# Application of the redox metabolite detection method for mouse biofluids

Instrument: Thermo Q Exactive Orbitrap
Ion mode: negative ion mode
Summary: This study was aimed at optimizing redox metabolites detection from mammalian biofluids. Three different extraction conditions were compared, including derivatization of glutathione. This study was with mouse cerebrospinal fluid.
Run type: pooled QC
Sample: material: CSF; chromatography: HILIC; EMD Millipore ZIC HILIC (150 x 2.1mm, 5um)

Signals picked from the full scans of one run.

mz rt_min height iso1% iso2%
260.993 5.84 7.3e5 16 12
308.981 5.84 6.0e5 10 -
111.009 5.86 6.5e5 - -
94.981 5.91 1.1e6 - -
89.024 6.01 2.6e6 - -
790.942 6.03 5.0e6 34 22
138.986 6.03 1.8e6 9 -
308.981 6.03 5.6e5 11 -
394.992 6.03 5.5e5 15 -
135.971 6.06 1.1e6 - -
129.019 6.08 6.2e6 - -
254.015 6.08 1.0e6 - -
85.030 6.08 6.4e5 - -
233.030 6.16 1.4e6 8 -
364.991 6.18 1.4e7 14 8
378.988 6.20 4.5e5 15 -
173.009 6.21 3.6e6 7 -
274.000 6.21 2.1e6 14 10
128.035 6.21 1.5e6 5 -
230.010 6.21 6.4e5 - -
142.999 6.23 1.2e6 6 -
99.009 6.23 9.4e5 - -
85.030 6.23 7.7e5 5 -
145.014 6.23 6.2e5 7 -
129.019 6.26 7.5e6 6 -
111.009 6.26 1.4e6 6 -
190.036 6.26 1.2e6 8 -
112.988 6.26 8.2e5 - -
143.108 6.26 6.8e5 - -
347.026 6.29 8.0e5 15 -
126.905 6.29 5.0e5 - -
394.966 6.31 3.3e7 16 8
124.991 6.31 4.5e6 - -
306.986 6.31 2.6e6 13 7
790.942 6.31 1.2e6 - -
391.033 6.31 8.6e5 14 -
154.999 6.31 7.3e5 - -
426.938 6.31 4.9e5 - -
127.004 6.34 5.9e5 6 -
101.024 6.34 4.8e5 - -
317.019 6.36 8.7e5 - -
91.022 6.36 7.8e5 - -
124.991 6.39 1.0e7 2 5
154.999 6.39 1.6e6 7 -
169.014 6.39 7.4e5 8 -
187.025 6.41 1.0e7 8 1
94.981 6.41 2.9e6 - -
101.024 6.41 4.9e5 5 -
394.966 6.44 3.0e7 16 8
257.982 6.44 4.7e6 14 11
306.986 6.44 2.3e6 13 9
520.964 6.44 1.8e6 20 11
91.022 6.44 8.2e5 - -
790.942 6.44 8.1e5 - -
426.938 6.44 5.7e5 14 12
172.025 6.44 4.7e5 - -
394.966 6.56 1.9e7 16 8
306.986 6.56 1.5e6 12 7
790.942 6.56 4.8e5 - -
75.009 6.59 4.8e5 - -
257.982 6.61 8.8e6 14 8
138.986 6.61 1.5e6 - -
152.989 6.61 1.4e6 - -
229.987 6.61 9.4e5 - -
169.992 6.61 5.8e5 - -
394.966 6.66 1.2e7 16 8
257.982 6.66 1.6e6 15 12
306.986 6.66 8.5e5 13 -
99.009 6.66 5.3e5 - -
75.009 6.69 8.7e5 3 -
91.022 6.71 8.7e5 - -
163.061 6.71 7.3e5 8 -
191.020 6.76 9.3e6 7 1
94.981 6.76 2.9e6 - -
391.033 6.76 9.0e5 11 5
383.047 6.76 8.6e5 13 3
85.030 6.76 6.1e5 5 -
99.009 6.76 4.4e5 - -
394.965 6.89 5.4e6 16 8
257.981 6.89 1.2e6 - -
306.985 6.89 4.4e5 10 11
394.966 6.99 2.5e7 17 9
257.982 6.99 3.6e6 12 12
94.981 6.99 2.9e6 - -
306.986 6.99 2.0e6 13 8
135.971 6.99 1.0e6 - -
790.943 6.99 6.6e5 - -
426.938 6.99 5.0e5 18 16
89.024 7.01 8.1e5 - -
91.022 7.09 9.3e5 - -
105.019 7.22 4.5e6 - -
394.966 7.23 3.0e7 16 8
426.937 7.23 4.5e5 17 10
257.982 7.24 6.3e6 13 11
306.985 7.24 2.5e6 12 7
152.989 7.24 1.0e6 2 -
790.942 7.24 9.6e5 - -
138.986 7.24 8.5e5 - -
169.992 7.24 7.8e5 - -
229.987 7.24 6.1e5 - -
394.965 7.37 6.3e7 16 8
257.981 7.37 8.8e6 15 14
105.019 7.37 7.1e6 4 -
306.985 7.37 5.1e6 13 8
153.997 7.37 4.8e6 6 5
790.942 7.37 2.6e6 - -
135.971 7.37 1.1e6 3 -
152.989 7.37 1.0e6 - -
169.992 7.37 1.0e6 - -
426.937 7.37 9.3e5 19 16
229.987 7.37 7.7e5 - -
260.993 7.37 4.6e5 - -
219.032 7.39 1.4e6 8 2
206.031 7.42 9.8e5 7 -
365.993 7.44 2.9e6 15 4
394.965 7.47 5.4e7 15 8
257.981 7.47 6.7e6 14 15
306.985 7.47 4.6e6 11 8
790.942 7.47 2.1e6 39 -
169.992 7.47 8.7e5 - -
138.986 7.47 8.2e5 - -
426.937 7.47 7.8e5 14 14
130.015 7.47 7.0e5 - -
229.986 7.47 6.2e5 - -
135.030 7.47 5.1e5 - -
394.965 7.59 6.5e7 16 8
257.981 7.59 1.0e7 14 14
306.985 7.59 5.7e6 12 8
153.997 7.59 5.2e6 6 5
790.942 7.59 2.6e6 - -
138.986 7.59 1.5e6 - -
152.989 7.59 1.2e6 - -
169.992 7.59 1.1e6 - -
229.987 7.59 1.0e6 - -
426.937 7.59 9.7e5 17 15
260.993 7.59 5.0e5 9 -
91.022 7.64 8.5e5 - -
190.036 7.67 1.1e6 7 -
394.965 7.69 4.4e7 17 8
257.981 7.69 5.8e6 12 16
306.985 7.69 4.0e6 11 9
153.997 7.69 3.6e6 - -
790.942 7.69 1.9e6 34 22
103.004 7.69 1.6e6 - -
270.946 7.69 1.5e6 7 94
169.992 7.69 7.9e5 - -
426.937 7.69 7.4e5 15 11
152.989 7.69 7.3e5 - -
229.987 7.69 5.2e5 - -
130.015 7.72 1.1e6 4 -
363.038 7.79 4.7e5 12 -
99.009 7.82 4.4e5 - -
129.019 7.84 1.5e6 - -
142.999 7.87 5.8e5 - -
173.009 7.89 3.2e6 - -
257.981 7.89 8.6e5 19 19
136.033 7.89 7.4e5 - -
355.052 7.89 7.1e5 11 -
208.986 7.89 4.4e5 7 34
163.025 7.92 2.3e7 6 1
307.048 7.92 6.4e6 10 -
335.043 7.92 4.5e6 10 2
226.996 7.92 3.6e6 7 31
334.047 7.92 1.1e6 - -
349.039 7.92 5.6e5 - -
111.009 7.92 5.4e5 7 -
103.004 7.94 6.1e6 4 1
96.970 7.94 1.2e6 - -
306.052 7.99 1.6e6 - -
75.009 7.99 4.9e5 - -
394.965 8.02 3.5e7 16 8
257.981 8.02 5.1e6 14 14
306.985 8.02 3.2e6 12 7
153.997 8.02 3.0e6 6 -
96.970 8.02 1.6e6 - -
98.967 8.02 6.8e5 - -
152.989 8.02 6.4e5 - -
169.992 8.02 6.0e5 - -
229.986 8.02 4.9e5 - -
89.024 8.04 9.5e5 - -
321.044 8.04 5.3e5 14 -
165.040 8.07 3.2e6 6 -
309.063 8.07 5.5e5 11 6
94.981 8.09 2.8e6 - -
137.034 8.09 9.6e5 6 -
135.025 8.09 6.6e5 - -
293.049 8.09 6.4e5 11 4
75.009 8.09 6.4e5 - -
192.988 8.09 5.3e5 - -
135.030 8.14 8.8e7 5 -
394.965 8.14 2.7e7 16 8
279.053 8.14 2.3e7 9 7
278.057 8.14 5.9e6 - -
257.981 8.14 2.3e6 14 17
306.985 8.14 2.2e6 13 8
96.970 8.14 1.6e6 - -
546.958 8.14 5.2e5 22 15
117.019 8.14 5.2e5 - -
313.023 8.14 5.0e5 9 8
327.057 8.16 8.1e5 - -
